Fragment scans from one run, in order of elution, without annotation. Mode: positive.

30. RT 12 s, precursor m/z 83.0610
**MAJOR** 83.061
**MODERATE** 56.015,66.022,71.007

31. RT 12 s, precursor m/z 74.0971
**MAJOR** 74.097
**MINOR** 56.050,57.046,57.071

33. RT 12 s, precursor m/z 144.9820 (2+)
**MAJOR** 62.930,121.967
**MODERATE** 144.982
**MINOR** 82.540,98.096,103.956,121.390

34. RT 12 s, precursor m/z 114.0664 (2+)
**MAJOR** 114.067
**MODERATE** 86.072
**MINOR** 69.071,77.686,79.055,79.091,80.622,87.595,94.576,96.081,123.427,133.465

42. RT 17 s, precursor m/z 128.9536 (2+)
**MAJOR** 128.954
**MODERATE** 62.983
**MINOR** 51.289,76.269,82.156

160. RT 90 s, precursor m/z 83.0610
**MAJOR** 83.061
**MODERATE** 50.711,53.533,69.528,70.299,71.763,76.316

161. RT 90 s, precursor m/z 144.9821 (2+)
**MAJOR** 62.930,121.966
**MODERATE** 144.982
**MINOR** 56.568,80.467,88.357,99.583,103.956,115.405,152.991

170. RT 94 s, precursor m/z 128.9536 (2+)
**MAJOR** 128.954
**MODERATE** 62.982
**MINOR** 55.019,66.855,88.355,118.239,131.385,147.184

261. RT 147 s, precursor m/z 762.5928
**MAJOR** 184.073,762.597
**MODERATE** 71.074,86.097,98.985,125.000,185.077
**MINOR** 56.050,60.082,87.100,104.108,126.003,186.078

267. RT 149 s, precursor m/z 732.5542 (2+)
**MAJOR** 184.073,732.554
**MODERATE** 86.097,98.985,125.000
**MINOR** 56.050,60.082,71.074,104.107

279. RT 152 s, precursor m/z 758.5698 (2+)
**MAJOR** 184.073,758.570
**MODERATE** 86.097,98.985,125.000
**MINOR** 56.050,60.082,71.074,104.107

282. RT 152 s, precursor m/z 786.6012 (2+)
**MAJOR** 184.073,786.601
**MODERATE** 86.097,98.985,125.000
**MINOR** 56.050,60.082,71.074,104.107,185.076

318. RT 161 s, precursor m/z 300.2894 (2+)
**MAJOR** 62.061,300.290
**MODERATE** 213.421,283.264
**MINOR** 57.071,62.696,71.086,81.070,88.076,123.117,133.842,155.895,157.082,193.138,202.744,213.090,213.447,226.253

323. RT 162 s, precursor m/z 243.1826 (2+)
**MAJOR** 102.092,243.183
**MODERATE** 62.061,81.071,84.081,123.117,193.139,214.603,302.197,345.241
**MINOR** 57.071,85.065,99.044,173.123,202.108,215.151,226.181,424.306

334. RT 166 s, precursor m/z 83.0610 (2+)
**MAJOR** 83.061
**MODERATE** 54.583

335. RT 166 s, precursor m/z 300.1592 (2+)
**MAJOR** 88.076,213.091,300.160
**MODERATE** 62.061,91.055,119.050
**MINOR** 57.071,65.039,70.066,81.071,152.063,165.070,167.085,170.073,193.139,215.655,215.681,283.264

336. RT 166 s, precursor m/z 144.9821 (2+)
**MAJOR** 121.966
**MODERATE** 62.930,144.982
**MINOR** 64.579,103.956,118.192

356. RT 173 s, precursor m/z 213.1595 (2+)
**MAJOR** 88.076,213.160
**MODERATE** 70.066
**MINOR** 55.055,70.030,83.086,114.055,131.082

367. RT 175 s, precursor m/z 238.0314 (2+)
**MAJOR** 125.015
**MODERATE** 179.062,207.057,220.089
**MINOR** 67.055,89.039,115.055,116.062,128.062,129.070,130.078,151.031,152.026,153.070,154.078,163.031,165.010,189.047

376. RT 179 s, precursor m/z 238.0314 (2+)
**MAJOR** 125.015
**MODERATE** 179.062,207.057,220.089
**MINOR** 67.055,89.039,115.054,116.062,128.062,129.070,141.010,151.031,152.026,153.070,154.078,163.031,165.010,189.047

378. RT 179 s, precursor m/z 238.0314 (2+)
**MAJOR** 125.015,207.057,220.089
**MODERATE** 179.062
**MINOR** 67.055,115.055,116.062,128.062,129.070,141.010,151.031,152.026,153.070,154.077,163.031,165.010,189.046,217.116

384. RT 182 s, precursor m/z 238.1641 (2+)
**MAJOR** 125.015
**MODERATE** 179.062,207.057,220.089
**MINOR** 67.055,89.039,115.055,116.062,128.062,129.070,130.078,151.031,152.026,153.070,154.078,163.031,165.010,189.047

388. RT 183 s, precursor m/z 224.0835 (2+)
**MAJOR** 125.015,207.057
**MODERATE** 179.062,224.084
**MINOR** 67.055,89.039,115.055,116.062,128.062,129.070,153.070,154.078,163.031,165.010,189.047,206.072,214.724,214.751

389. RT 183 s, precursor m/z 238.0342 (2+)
**MAJOR** 125.015
**MODERATE** 179.062,207.057,220.089
**MINOR** 67.055,115.055,116.062,128.062,129.070,130.078,151.031,152.026,153.070,154.078,163.031,165.010,189.047,214.727

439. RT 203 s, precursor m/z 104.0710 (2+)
**MAJOR** 57.034,86.061
**MODERATE** 104.071

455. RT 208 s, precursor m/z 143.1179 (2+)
**MAJOR** 61.040,143.118
**MODERATE** 55.055,83.086
**MINOR** 95.697

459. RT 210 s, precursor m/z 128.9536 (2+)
**MAJOR** 128.954
**MODERATE** 62.983
**MINOR** 55.422,69.965,71.061,88.355

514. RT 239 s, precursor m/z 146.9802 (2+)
**MAJOR** 64.928,123.965
**MODERATE** 146.981
**MINOR** 55.010,65.797,67.232,76.628,88.354,144.313

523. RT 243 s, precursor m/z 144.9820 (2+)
**MAJOR** 62.930,121.966
**MODERATE** 144.982
**MINOR** 65.896,78.564,97.539,100.076,100.532,103.956,115.406

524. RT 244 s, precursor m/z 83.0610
**MAJOR** 83.061
**MODERATE** 55.055,72.884

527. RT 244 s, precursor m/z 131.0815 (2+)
**MAJOR** 88.076
**MODERATE** 70.066
**MINOR** 51.291,56.550,64.918,70.029,100.530,115.407,131.081

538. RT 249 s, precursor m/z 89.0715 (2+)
**MAJOR** 72.045
**MODERATE** 89.072

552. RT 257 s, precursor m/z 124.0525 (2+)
**MAJOR** 81.053
**MODERATE** 79.038,80.050,97.048
**MINOR** 53.039,54.043,78.035,96.045,107.033

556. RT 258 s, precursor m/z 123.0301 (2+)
**MAJOR** 80.050
**MODERATE** 78.035,96.045
**MINOR** 53.039,106.029

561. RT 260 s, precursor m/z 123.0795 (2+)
**MAJOR** 80.050
**MODERATE** 78.035,96.045
**MINOR** 53.039,68.050,106.029

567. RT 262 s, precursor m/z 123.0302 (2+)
**MAJOR** 80.050
**MODERATE** 78.035,96.045
**MINOR** 53.039,106.029

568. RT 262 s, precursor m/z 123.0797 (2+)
**MAJOR** 80.050
**MODERATE** 78.035,96.045
**MINOR** 53.039,106.029

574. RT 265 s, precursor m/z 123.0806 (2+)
**MAJOR** 80.050
**MODERATE** 78.035,96.045
**MINOR** 53.039,106.029

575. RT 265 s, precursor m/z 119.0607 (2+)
**MAJOR** 79.042,111.032,119.061
**MODERATE** 78.035,96.045
**MINOR** 51.308,52.205,62.656,76.945

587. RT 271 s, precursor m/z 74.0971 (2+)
**MAJOR** 74.097
**MINOR** 57.070,62.378,80.899,85.316

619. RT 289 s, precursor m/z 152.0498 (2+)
**MAJOR** 61.003,87.018,105.041,134.026,152.049
**MODERATE** 79.026,90.001,108.011
**MINOR** 64.435,70.387,77.412,118.104

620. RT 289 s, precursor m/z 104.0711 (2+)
**MAJOR** 57.034,62.061,86.061
**MODERATE** 50.073,56.957,69.373,79.547,86.130,91.340,115.400

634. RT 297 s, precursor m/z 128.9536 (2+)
**MAJOR** 128.954
**MODERATE** 62.982
**MINOR** 56.547,66.456,70.974,118.611,120.049

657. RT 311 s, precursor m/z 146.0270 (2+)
**MAJOR** 58.996,100.022
**MODERATE** 86.991,105.001,146.027
**MINOR** 51.890,59.630,62.930

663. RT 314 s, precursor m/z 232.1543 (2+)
**MAJOR** 85.029,232.155
**MODERATE** 60.082,173.081
**MINOR** 57.034,71.050,84.082,144.102,186.936,214.882

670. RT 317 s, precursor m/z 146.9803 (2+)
**MAJOR** 64.928,123.965
**MINOR** 53.124,78.267,88.568,101.024,140.209,144.785,146.980

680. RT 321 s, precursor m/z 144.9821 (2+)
**MAJOR** 62.930,121.966
**MINOR** 53.493,55.206,57.165,69.812,78.283,94.077,94.144,103.956,115.405,144.983

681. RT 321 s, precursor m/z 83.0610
**MAJOR** 69.811,83.061
**MODERATE** 78.266,79.441

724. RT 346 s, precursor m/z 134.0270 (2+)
**MAJOR** 88.022
**MODERATE** 58.996,134.027
**MINOR** 61.011,76.022,86.991,105.001

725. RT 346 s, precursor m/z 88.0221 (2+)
**MAJOR** 88.022
**MODERATE** 58.996,61.011
**MINOR** 57.988,65.479,66.930,69.786,70.066

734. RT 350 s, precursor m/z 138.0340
**MAJOR** 91.026
**MODERATE** 61.003,138.034
**MINOR** 91.077,108.011,133.845

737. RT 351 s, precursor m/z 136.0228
**MAJOR** 90.018
**MODERATE** 60.992,119.035,136.023
**MINOR** 88.022

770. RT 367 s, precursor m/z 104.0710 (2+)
**MAJOR** 57.034,86.061
**MODERATE** 51.292,60.785,72.432,79.760,104.071,107.356,115.408

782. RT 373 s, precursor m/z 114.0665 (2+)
**MAJOR** 114.067
**MODERATE** 86.072
**MINOR** 68.490,69.071,79.055,89.771,102.200

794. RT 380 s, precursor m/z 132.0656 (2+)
**MAJOR** 90.056
**MODERATE** 54.332,115.493

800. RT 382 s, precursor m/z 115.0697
**MAJOR** 115.071
**MODERATE** 87.075
**MINOR** 86.072,87.069

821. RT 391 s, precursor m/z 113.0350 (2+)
**MAJOR** 70.029,113.035
**MODERATE** 96.009
**MINOR** 68.014,80.048,95.025

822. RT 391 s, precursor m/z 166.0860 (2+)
**MAJOR** 120.081
**MODERATE** 103.055,124.051,149.046
**MINOR** 55.030,67.030,69.046,79.030,79.055,91.055,93.071,94.041,96.056,107.025,121.051,124.087,131.049,142.061

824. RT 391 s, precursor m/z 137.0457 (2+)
**MAJOR** 137.046
**MODERATE** 119.035
**MINOR** 55.030,82.041,86.633,86.879,92.025,94.041,110.035,113.747

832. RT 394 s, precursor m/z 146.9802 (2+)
**MAJOR** 64.928,123.965
**MODERATE** 146.981
**MINOR** 52.337,53.790,61.212,64.006,70.481,74.063,75.841,103.735,106.989

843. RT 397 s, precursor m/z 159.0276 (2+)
**MAJOR** 85.029,159.028
**MINOR** 70.066,97.392,100.529,120.104,130.899,147.280,174.266

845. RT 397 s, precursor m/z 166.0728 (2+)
**MAJOR** 120.081
**MODERATE** 103.055
**MINOR** 79.055,91.055,93.071,107.050,131.049,149.046,149.060,166.073

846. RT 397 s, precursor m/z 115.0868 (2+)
**MAJOR** 70.066
**MODERATE** 115.087
**MINOR** 50.506,50.767,51.502,60.680,60.847,63.596,66.966,87.069,87.075,97.076

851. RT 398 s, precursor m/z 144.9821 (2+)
**MAJOR** 62.930,121.967
**MODERATE** 144.982
**MINOR** 62.659,96.210,103.956,152.802

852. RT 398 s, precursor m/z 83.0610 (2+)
**MAJOR** 83.061
**MODERATE** 52.915,62.657,88.356,90.448,93.849,103.088

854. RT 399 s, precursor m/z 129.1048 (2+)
**MAJOR** 129.105
**MODERATE** 111.081
**MINOR** 57.053,62.086,65.427,79.446,80.118,98.078,100.094,101.070,101.881,105.497,106.761,122.306,148.865

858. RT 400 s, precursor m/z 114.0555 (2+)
**MAJOR** 72.045,86.072
**MODERATE** 55.019,60.045,104.082
**MINOR** 69.071,70.030,71.033

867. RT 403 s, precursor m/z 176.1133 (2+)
**MAJOR** 129.105
**MODERATE** 111.081
**MINOR** 85.075,98.078,100.094,114.073,140.079,158.090,176.114

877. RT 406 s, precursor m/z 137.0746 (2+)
**MAJOR** 94.041,110.035,119.036
**MODERATE** 55.030,82.041
**MINOR** 67.030,92.025

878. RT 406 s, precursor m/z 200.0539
**MAJOR** 159.028
**MINOR** 59.493,62.655,73.168,85.796,87.307,88.355,105.704,115.404,157.065

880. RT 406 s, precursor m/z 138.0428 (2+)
**MAJOR** 111.039,120.040
**MODERATE** 55.030,56.033,82.041,83.044,94.041,95.038,95.044,110.035,111.032
**MINOR** 56.027,67.030,68.033,83.038,93.028

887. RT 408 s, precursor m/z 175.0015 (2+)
**MAJOR** 128.101
**MODERATE** 110.078
**MINOR** 50.820,72.081,82.435,84.072,97.075,99.090,111.081,113.069,129.105,139.076

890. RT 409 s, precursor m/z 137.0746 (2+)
**MAJOR** 94.041,110.035,119.036
**MODERATE** 55.030,67.030,82.041
**MINOR** 92.025

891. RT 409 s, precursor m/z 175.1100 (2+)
**MAJOR** 128.101
**MODERATE** 110.078
**MINOR** 56.549,61.394,72.081,72.135,80.195,84.072,97.075,99.091,111.082,129.105,139.076,150.319,157.086,157.127,175.110,182.097

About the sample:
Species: Mus musculus
Mass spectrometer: Thermo Q Exactive HF hybrid Orbitrap
Study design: Neonatal mice were made hyperglycemic with streptozotocin to model phase I retinopathy of prematurity, and retinas at postnatal day 10 were compared with vehicle-injected controls. The study asks how hyperglycemia changes retinal amino acid and metabolite profiles.
Sample: treatment: vehicle (PBS); material: Retina; time: postnatal day 10; health: normal control; method: HILIC; SeQuant ZIC-pHILIC (150 x 2.1mm, 5um); extract: 80% methanol; strain: C57BL/6J
Title: Postnatal hyperglycemia alters amino acid profile in retinas
